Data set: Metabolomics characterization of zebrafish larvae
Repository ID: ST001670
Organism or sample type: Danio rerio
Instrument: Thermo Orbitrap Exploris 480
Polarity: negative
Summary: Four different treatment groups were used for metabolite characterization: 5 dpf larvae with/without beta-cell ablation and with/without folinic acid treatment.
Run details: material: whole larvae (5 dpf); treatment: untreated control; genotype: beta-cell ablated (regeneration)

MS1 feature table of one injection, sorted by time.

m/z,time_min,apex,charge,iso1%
334.798,1.11,3.7e5,1,16
234.872,1.11,3.1e5,-,-
339.796,1.11,3.1e5,-,-
160.935,1.11,2.8e5,-,-
242.873,1.11,2.2e5,-,-
239.871,1.11,2.2e5,-,-
236.870,1.11,2.0e5,-,-
179.038,1.11,1.5e5,-,-
88.004,1.11,1.2e5,-,-
91.004,1.11,1.1e5,-,-
134.865,1.11,1.1e5,-,-
159.939,1.11,1.0e5,-,-
381.843,1.11,8.4e4,-,-
260.818,1.11,8.1e4,-,-
188.952,1.11,8.0e4,-,-
117.929,1.12,2.5e5,-,-
132.868,1.12,1.3e5,-,-
379.843,1.12,1.1e5,-,-
169.834,1.14,4.8e5,-,-
338.795,1.14,4.5e5,-,-
167.837,1.14,3.6e5,-,-
118.918,1.14,1.8e5,-,-
846.623,1.14,6.9e4,-,-
79.030,1.15,1.7e5,-,-
382.843,1.15,1.5e5,1,22
380.842,1.15,1.1e5,-,-
180.860,1.15,7.2e4,-,-
378.843,1.15,6.2e4,-,-
336.796,1.17,2.4e5,-,-
171.832,1.17,2.3e5,-,-
182.989,1.18,3.0e5,-,-
272.883,1.18,1.3e5,-,-
173.829,1.18,6.7e4,-,-
384.845,1.18,6.1e4,-,-
342.798,1.20,2.4e5,-,-
238.913,1.20,7.0e4,-,-
120.032,1.21,1.8e5,-,-
376.844,1.21,8.6e4,1,30
95.025,1.23,1.9e5,-,-
99.023,1.23,5.8e4,-,-
233.155,1.25,9.3e4,1,18
134.047,1.26,5.5e5,-,-
251.059,1.26,4.4e5,-,-
79.030,1.26,3.2e5,-,-
272.883,1.26,1.8e5,-,-
304.979,1.26,1.6e5,-,-
150.042,1.26,1.5e5,-,-
241.031,1.26,1.3e5,-,-
100.961,1.26,9.9e4,-,-
149.995,1.26,9.7e4,-,-
111.020,1.26,6.4e4,-,-
232.979,1.26,6.4e4,-,-
135.971,1.26,6.1e4,-,-
110.000,1.28,6.6e4,-,-
103.015,1.28,6.4e4,-,-
112.986,1.31,4.7e5,-,-
172.958,1.33,5.5e5,-,-
208.935,1.33,2.7e5,-,-
153.992,1.33,2.7e5,-,-
191.108,1.33,2.0e5,1,16
195.906,1.33,2.0e5,-,-
210.932,1.33,1.0e5,-,-
218.963,1.33,1.0e5,-,-
154.947,1.33,7.6e4,-,-
286.912,1.33,7.3e4,-,-
250.982,1.33,7.3e4,-,-
192.911,1.33,6.3e4,-,-
450.869,1.33,5.8e4,-,-
173.957,1.33,5.7e4,-,-
162.982,1.34,7.5e4,-,-
120.032,1.36,2.2e5,-,-
77.015,1.36,6.0e4,-,-
232.925,1.38,3.0e5,-,-
272.883,1.38,2.7e5,-,-
196.994,1.38,1.3e5,-,-
292.891,1.38,7.4e4,-,-
244.985,1.38,6.5e4,-,-
370.869,1.38,6.4e4,-,-
310.902,1.38,6.4e4,-,-
196.903,1.38,6.3e4,-,-
100.934,1.39,2.1e5,-,-
102.010,1.40,2.1e5,-,-
236.953,1.43,6.5e5,-,-
112.986,1.43,5.0e5,1,2
304.979,1.43,3.0e5,-,-
272.883,1.43,2.5e5,-,-
196.994,1.43,2.0e5,-,-
314.930,1.43,1.3e5,-,-
250.982,1.43,1.2e5,-,-
237.953,1.43,9.2e4,-,-
287.036,1.43,6.7e4,-,-
266.089,1.43,6.2e4,-,-
102.957,1.43,5.9e4,-,-
103.015,1.44,8.5e4,-,-
174.982,1.47,8.0e4,-,-
117.929,1.48,2.1e5,1,10
173.004,1.48,1.8e5,-,-
175.001,1.48,7.5e4,-,-
115.040,1.50,6.0e4,-,-
88.004,1.52,4.3e5,-,-
